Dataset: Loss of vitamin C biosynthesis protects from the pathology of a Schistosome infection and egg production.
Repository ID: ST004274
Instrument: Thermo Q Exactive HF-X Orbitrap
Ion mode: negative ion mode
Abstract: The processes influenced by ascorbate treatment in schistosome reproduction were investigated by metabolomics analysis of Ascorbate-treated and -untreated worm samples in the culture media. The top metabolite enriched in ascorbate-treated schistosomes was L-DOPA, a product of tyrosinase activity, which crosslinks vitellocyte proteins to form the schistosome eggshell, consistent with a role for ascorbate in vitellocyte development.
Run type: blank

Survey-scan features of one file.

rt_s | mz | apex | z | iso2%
88 | 147.030 | 1.1e5 | - | -
88 | 188.010 | 1.1e5 | - | -
88 | 168.050 | 9.5e4 | - | -
88 | 159.030 | 9.4e4 | - | -
88 | 293.043 | 8.5e4 | - | -
88 | 419.153 | 8.4e4 | - | -
88 | 144.111 | 8.4e4 | - | -
88 | 146.908 | 7.8e4 | - | -
88 | 123.045 | 7.7e4 | - | -
89 | 307.112 | 1.2e6 | 1 | 7
89 | 116.934 | 6.0e5 | - | -
89 | 125.900 | 5.7e5 | - | -
89 | 125.899 | 3.8e5 | - | -
89 | 229.135 | 3.6e5 | - | -
89 | 201.026 | 3.5e5 | - | -
89 | 354.052 | 2.3e5 | - | -
89 | 196.065 | 2.3e5 | - | -
89 | 162.020 | 2.1e5 | - | -
89 | 248.973 | 2.0e5 | - | -
89 | 127.897 | 2.0e5 | - | -
89 | 144.066 | 1.7e5 | - | -
89 | 134.866 | 1.5e5 | - | -
89 | 203.104 | 1.4e5 | - | -
89 | 103.957 | 1.3e5 | - | -
89 | 315.120 | 1.0e5 | - | -
89 | 439.119 | 7.9e4 | - | -
89 | 98.967 | 7.9e4 | - | -
89 | 194.906 | 7.5e4 | - | -
90 | 114.936 | 1.1e6 | - | -
90 | 147.946 | 4.4e5 | - | -
90 | 108.996 | 3.8e5 | - | -
90 | 255.307 | 2.7e5 | - | -
90 | 283.351 | 1.7e5 | - | -
90 | 220.945 | 1.3e5 | - | -
90 | 157.994 | 1.0e5 | - | -
90 | 141.048 | 9.9e4 | - | -
90 | 126.031 | 9.5e4 | - | -
94 | 83.025 | 2.9e5 | - | -
94 | 97.041 | 8.4e4 | - | -
98 | 114.936 | 1.3e6 | - | -
98 | 105.960 | 1.5e5 | - | -
100 | 101.024 | 1.1e6 | - | -
100 | 115.040 | 9.8e5 | - | -
100 | 124.040 | 5.2e5 | - | -
100 | 79.957 | 1.1e5 | - | -
100 | 99.020 | 7.7e4 | - | -
100 | 163.051 | 7.0e4 | - | -
101 | 98.025 | 6.2e5 | - | -
101 | 112.051 | 3.0e5 | - | -
101 | 88.040 | 3.0e5 | - | -
101 | 102.020 | 2.2e5 | - | -
101 | 147.030 | 1.2e5 | - | -
101 | 191.056 | 1.1e5 | - | -
101 | 136.863 | 1.0e5 | - | -
101 | 158.970 | 7.6e4 | - | -
102 | 156.991 | 1.5e6 | - | -
102 | 73.029 | 9.0e5 | - | -
102 | 132.868 | 4.2e5 | - | -
102 | 96.009 | 2.6e5 | - | -
102 | 113.022 | 1.6e5 | - | -
102 | 194.046 | 1.4e5 | - | -
102 | 119.011 | 1.0e5 | - | -
102 | 283.178 | 1.0e5 | - | -
102 | 139.040 | 8.9e4 | - | -
102 | 241.181 | 8.6e4 | - | -
102 | 283.273 | 8.2e4 | - | -
102 | 146.908 | 7.5e4 | - | -
103 | 187.007 | 1.2e6 | 1 | -
103 | 168.836 | 4.0e5 | - | -
103 | 165.041 | 3.5e5 | - | -
103 | 134.865 | 2.4e5 | - | -
103 | 114.020 | 2.2e5 | - | -
103 | 172.832 | 1.2e5 | - | -
103 | 169.877 | 9.1e4 | - | -
103 | 239.033 | 8.8e4 | - | -
103 | 118.051 | 8.0e4 | - | -
103 | 113.036 | 7.2e4 | - | -
103 | 174.827 | 7.1e4 | - | -
104 | 142.051 | 2.0e5 | - | -
104 | 141.019 | 9.6e4 | - | -
104 | 154.014 | 8.4e4 | - | -
104 | 270.216 | 7.7e4 | - | -
105 | 87.045 | 1.5e6 | - | -
105 | 232.975 | 2.0e5 | - | -
105 | 174.829 | 1.3e5 | - | -
105 | 103.040 | 1.2e5 | - | -
105 | 141.056 | 1.1e5 | - | -
105 | 136.863 | 9.5e4 | - | -
105 | 227.140 | 7.3e4 | - | -
107 | 170.833 | 6.0e5 | - | -
107 | 172.830 | 3.3e5 | - | -
107 | 109.041 | 1.6e5 | - | -
107 | 79.957 | 1.0e5 | - | -
107 | 225.796 | 7.3e4 | - | -
108 | 134.866 | 2.0e5 | - | -
109 | 212.075 | 3.3e5 | - | -
109 | 161.045 | 3.1e5 | - | -
109 | 221.067 | 1.8e5 | - | -
109 | 140.035 | 1.6e5 | - | -
109 | 139.051 | 9.7e4 | - | -
